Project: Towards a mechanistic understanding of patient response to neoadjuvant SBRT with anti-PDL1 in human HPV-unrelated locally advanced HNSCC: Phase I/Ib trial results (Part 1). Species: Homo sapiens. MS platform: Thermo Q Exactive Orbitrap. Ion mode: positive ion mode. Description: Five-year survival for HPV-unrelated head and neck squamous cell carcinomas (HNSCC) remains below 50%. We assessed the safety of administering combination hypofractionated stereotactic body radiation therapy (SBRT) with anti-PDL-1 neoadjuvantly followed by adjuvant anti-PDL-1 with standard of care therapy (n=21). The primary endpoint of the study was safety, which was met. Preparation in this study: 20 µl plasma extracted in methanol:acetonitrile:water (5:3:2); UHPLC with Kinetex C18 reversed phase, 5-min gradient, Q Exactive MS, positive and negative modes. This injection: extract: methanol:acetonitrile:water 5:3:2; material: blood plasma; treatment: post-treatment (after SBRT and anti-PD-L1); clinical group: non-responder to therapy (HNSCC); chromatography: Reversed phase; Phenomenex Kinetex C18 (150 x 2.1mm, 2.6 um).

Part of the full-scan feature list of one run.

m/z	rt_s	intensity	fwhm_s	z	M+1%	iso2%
186.131	171	9.2e3	6	-	-	-
129.102	171	9.1e3	4	-	-	-
153.127	171	8.9e3	3	-	-	-
108.064	171	8.5e3	3	-	-	-
82.639	171	4.9e4	2	-	-	-
103.087	171	1.6e4	7	-	-	-
111.092	172	1.6e5	6	-	-	-
80.949	172	8.8e4	10	-	-	-
146.117	172	6.2e4	2	-	-	-
748.584	172	5.8e4	3	-	-	-
90.977	172	4.3e4	6	-	-	-
757.555	172	1.7e4	10	-	-	-
100.113	172	1.3e4	4	-	-	-
110.522	172	1.3e4	3	-	-	-
354.336	172	1.2e4	2	-	-	-
121.040	172	1.1e4	5	-	-	-
100.087	172	9.6e3	8	-	-	-
86.084	172	9.2e3	6	-	-	-
184.073	173	5.3e4	2	-	-	-
811.603	173	4.4e4	8	-	-	-
520.340	173	4.2e4	6	-	-	-
834.599	173	2.8e4	8	-	-	-
522.355	173	2.3e4	4	-	-	-
813.682	173	2.2e4	7	-	-	-
768.551	173	1.5e4	3	-	-	-
785.650	173	1.3e4	7	-	-	-
113.091	173	1.3e4	5	-	-	-
85.029	173	1.2e4	11	-	-	-
139.123	173	1.2e4	8	-	-	-
828.549	173	1.2e4	4	-	-	-
281.165	173	9.8e3	7	-	-	-
168.065	173	1.1e4	9	-	-	-
110.080	173	1.1e4	7	-	-	-
99.019	173	1.0e4	4	-	-	-
178.072	173	1.5e4	4	-	-	-
234.098	173	1.0e4	7	-	-	-
82.946	174	3.3e4	16	-	-	-
131.534	174	1.6e4	3	-	-	-
96.922	174	1.6e4	9	-	-	-
121.975	174	1.5e4	8	-	-	-
611.167	174	1.4e4	15	-	-	-
521.419	174	1.1e4	3	-	-	-
132.066	175	1.5e4	9	-	-	-
145.985	175	1.1e4	6	-	-	-
108.056	175	2.1e5	9	-	-	-
87.056	175	1.4e5	23	-	-	-
279.643	175	2.6e4	2	-	-	-
83.040	175	2.2e4	4	-	-	-
212.201	175	1.8e4	3	-	-	-
135.055	175	1.3e4	3	-	-	-
85.062	175	1.3e4	9	-	-	-
142.050	175	1.2e4	5	-	-	-
213.142	175	1.1e4	4	-	-	-
125.035	175	1.0e4	4	-	-	-
265.252	175	2.3e5	2	1	16	-
247.242	175	5.0e4	2	-	-	-
304.261	175	3.6e4	1	-	-	-
118.065	175	2.9e4	3	-	-	-
240.232	175	2.3e4	4	-	-	-
226.216	175	2.1e4	3	-	-	-
142.123	175	1.8e4	4	-	-	-
158.081	175	1.7e4	11	-	-	-
197.067	175	1.7e4	4	-	-	-
223.988	175	1.4e4	31	-	-	-
71.025	175	1.1e4	4	-	-	-
82.042	176	1.5e4	9	-	-	-
167.081	176	1.5e4	3	-	-	-
194.112	176	9.8e3	3	-	-	-
69.046	176	1.2e5	24	-	-	-
97.053	176	2.3e4	9	-	-	-
469.388	176	1.6e4	3	-	-	-
160.080	176	1.4e4	4	-	-	-
147.077	176	1.3e4	26	-	-	-
153.066	176	1.3e4	14	-	-	-
114.079	176	1.2e4	4	-	-	-
196.119	176	1.5e4	2	-	-	-
134.045	176	1.3e4	11	-	-	-
170.081	176	1.1e4	20	-	-	-
156.065	176	1.1e4	3	-	-	-
269.211	176	1.0e4	4	-	-	-
595.135	176	9.6e3	4	-	-	-
144.982	177	1.9e5	26	-	-	-
111.021	177	1.7e4	5	-	-	-
99.044	177	1.2e4	4	-	-	-
155.056	177	1.2e4	5	-	-	-
143.034	178	4.8e4	26	-	-	-
113.060	178	4.0e4	4	-	-	-
147.079	178	2.2e4	6	-	-	-
192.088	178	2.1e4	2	-	-	-
219.107	178	1.6e4	7	-	-	-
241.119	178	1.6e4	3	-	-	-
222.098	178	1.6e4	4	-	-	-
168.065	178	1.5e4	3	-	-	-
102.068	178	1.5e4	9	-	-	-
611.167	178	1.4e4	2	-	-	-
184.957	178	1.4e4	20	-	-	-
322.077	178	1.3e4	6	-	-	-
123.069	178	1.3e4	5	-	-	-
94.041	178	1.2e4	10	-	-	-
524.370	178	1.1e4	3	-	-	-
